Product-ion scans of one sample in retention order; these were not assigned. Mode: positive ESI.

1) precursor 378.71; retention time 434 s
226.1296 <13>
231.1943 <19>
249.0793 <24>
263.1185 <82>
321.3101 <63>
330.0694 <25>
355.8730 <12>
360.1343 <34>
361.1938 <25>
369.9171 <100>

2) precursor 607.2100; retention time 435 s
213.1131 <58>
245.0748 <44>
395.2982 <97>
475.1281 <100>
557.3153 <55>
558.5764 <53>
562.3646 <49>
563.0578 <52>
588.2123 <100>
589.2446 <96>

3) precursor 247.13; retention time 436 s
71.9701 <9>
117.9893 <100>
130.0469 <6>
148.0297 <16>
175.1127 <8>
187.0166 <8>
201.0185 <20>
210.9199 <10>
229.0625 <54>
230.1560 <32>

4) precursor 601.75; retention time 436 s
454.4627 <24>
455.2797 <44>
488.1518 <23>
543.7460 <48>
551.9500 <34>
552.8616 <100>
579.9530 <37>
583.3909 <87>
584.2646 <44>
592.9366 <27>

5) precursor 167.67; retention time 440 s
94.8849 <89>
95.8879 <6>
119.9794 <17>
120.9551 <100>
122.1211 <3>
123.0510 <41>
124.0901 <3>
139.0291 <5>
148.9757 <36>
150.0658 <13>

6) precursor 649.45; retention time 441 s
600.1939 <60>
600.8754 <44>
604.5316 <31>
605.4379 <30>
613.2762 <29>
630.3076 <84>
631.3410 <100>
632.2642 <29>
634.2446 <87>
639.5609 <43>

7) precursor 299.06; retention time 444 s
151.0403 <29>
152.0948 <33>
169.1059 <28>
169.9796 <63>
211.1307 <27>
214.0741 <18>
271.1487 <36>
280.0809 <42>
281.1574 <100>
282.2938 <34>

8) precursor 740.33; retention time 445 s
551.5782 <12>
617.0993 <10>
617.7738 <7>
628.5626 <8>
666.1672 <13>
682.0076 <36>
690.9305 <100>
721.4977 <10>
722.4098 <9>
730.3810 <7>

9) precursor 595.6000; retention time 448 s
405.1724 <61>
537.8730 <69>
545.7512 <49>
546.7117 <100>
552.3071 <79>
563.3666 <75>
565.6541 <45>
577.3806 <82>
578.1964 <76>
586.4897 <93>

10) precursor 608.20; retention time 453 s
213.1080 <43>
395.3397 <100>
462.2905 <25>
479.2019 <31>
558.4545 <46>
564.3351 <33>
575.2095 <31>
589.3262 <37>
590.2261 <55>
591.0592 <26>

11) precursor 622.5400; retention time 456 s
360.2155 <88>
495.3915 <70>
507.3636 <93>
524.2507 <100>
564.5909 <47>
573.0208 <71>
573.9758 <39>
578.1294 <48>
604.2665 <67>
605.2280 <70>

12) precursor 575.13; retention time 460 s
462.2046 <70>
476.5485 <34>
477.3257 <72>
478.2810 <32>
525.7788 <100>
530.3945 <32>
556.3728 <47>
557.3739 <98>
558.4604 <80>
565.9406 <60>

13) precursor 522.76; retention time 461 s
283.2242 <18>
332.1558 <28>
391.1773 <21>
409.2290 <15>
465.5339 <8>
478.4070 <12>
504.2773 <11>
505.1134 <17>
506.2488 <100>
513.5015 <31>

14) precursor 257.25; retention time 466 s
88.9735 <53>
102.9139 <94>
117.0459 <56>
159.1018 <32>
173.1793 <30>
187.1044 <46>
201.1598 <33>
215.1667 <27>
239.0834 <100>
240.0466 <28>

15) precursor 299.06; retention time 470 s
151.0714 <29>
151.9957 <53>
170.0311 <95>
211.0578 <36>
253.1325 <35>
271.1640 <42>
280.2564 <53>
281.0444 <100>
282.0486 <54>
289.8268 <51>

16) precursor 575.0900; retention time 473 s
462.3829 <23>
477.3410 <45>
478.4003 <25>
525.0562 <35>
526.0518 <31>
530.1506 <19>
556.2265 <38>
557.2666 <100>
558.3062 <60>
566.1559 <35>

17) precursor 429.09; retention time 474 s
282.0050 <4>
299.0737 <7>
341.0286 <100>
357.8483 <4>
371.2438 <7>
384.3053 <3>
392.7052 <2>
399.9521 <4>
410.4625 <7>
411.2841 <13>

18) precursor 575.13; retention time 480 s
428.1328 <26>
460.3067 <24>
462.3795 <100>
476.1798 <35>
477.2179 <75>
525.3562 <70>
556.2018 <71>
557.2253 <77>
558.3094 <84>
565.4658 <50>

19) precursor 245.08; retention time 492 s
85.9749 <12>
134.0048 <18>
147.1248 <13>
148.0767 <32>
185.0323 <11>
199.0966 <35>
212.9473 <8>
217.1051 <27>
227.0882 <100>
228.1657 <22>

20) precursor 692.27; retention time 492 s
522.7014 <7>
594.3220 <17>
634.0181 <9>
634.8086 <23>
635.4263 <13>
643.2587 <100>
643.9149 <91>
674.4830 <14>
675.4226 <11>
683.4897 <7>

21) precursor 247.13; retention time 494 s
118.0617 <100>
129.0411 <8>
130.0695 <9>
147.9890 <17>
175.0731 <7>
187.1021 <11>
201.1151 <27>
211.0831 <15>
229.0279 <59>
230.0631 <39>

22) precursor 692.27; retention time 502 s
571.3582 <9>
594.2833 <11>
600.7744 <5>
626.7269 <4>
628.5256 <3>
634.9470 <32>
643.4518 <100>
648.4683 <3>
674.2507 <6>
683.8351 <3>

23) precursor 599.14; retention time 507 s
383.2170 <41>
452.1580 <20>
485.3451 <21>
501.1631 <100>
538.2473 <21>
549.1951 <20>
555.2794 <35>
580.3085 <51>
581.3054 <87>
582.3657 <77>

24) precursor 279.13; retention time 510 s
115.9405 <85>
120.0459 <8>
133.0174 <10>
136.0554 <35>
150.0222 <57>
205.0510 <27>
222.9363 <9>
250.9941 <8>
261.0216 <20>
262.0522 <100>

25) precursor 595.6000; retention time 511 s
448.2545 <41>
449.2760 <35>
497.3764 <38>
545.7057 <30>
546.6549 <87>
547.3909 <60>
552.6426 <45>
573.7194 <34>
577.2683 <79>
578.3429 <100>

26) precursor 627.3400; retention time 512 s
411.1870 <22>
521.5203 <41>
577.5240 <30>
578.7091 <26>
604.5908 <32>
608.3463 <53>
609.2956 <53>
610.2115 <29>
617.5042 <100>
618.4907 <37>

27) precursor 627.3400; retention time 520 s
411.3899 <23>
521.5195 <46>
569.9319 <26>
578.2821 <23>
604.5022 <41>
608.3193 <45>
609.3534 <47>
610.3283 <25>
617.6815 <100>
618.6511 <38>

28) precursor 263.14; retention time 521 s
116.0129 <100>
120.0542 <23>
130.0699 <5>
134.0237 <13>
217.1832 <9>
226.9792 <18>
228.1286 <5>
244.9828 <91>
246.1332 <18>
254.2447 <6>

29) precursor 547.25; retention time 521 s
332.1812 <33>
419.3803 <30>
497.4875 <100>
498.3264 <32>
502.3358 <35>
528.3400 <29>
529.2514 <57>
530.2792 <79>
537.6725 <41>
538.5136 <21>

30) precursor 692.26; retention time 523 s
571.3843 <8>
594.4204 <10>
600.9674 <7>
619.2324 <8>
634.7197 <27>
643.2612 <100>
643.8658 <32>
674.2642 <11>
675.0626 <9>
683.8488 <7>

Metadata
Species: Glutamicibacter arilaitensis and Penicillium sp.
Acquired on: LTQ FT
Preparation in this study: Cultures on cheese curd medium extracted with butanol:acid or methanol; LC-MS/MS on an LTQ FT instrument.
Medium: cheese curd medium
Method: LTQ FT, LC-MS/MS
Strain: G. arilaitensis JB182 with Penicillium sp. 12
Extract: methanol
Study: Interkingdom Microbial Interactions from Bayley Hazen Blue Cheese
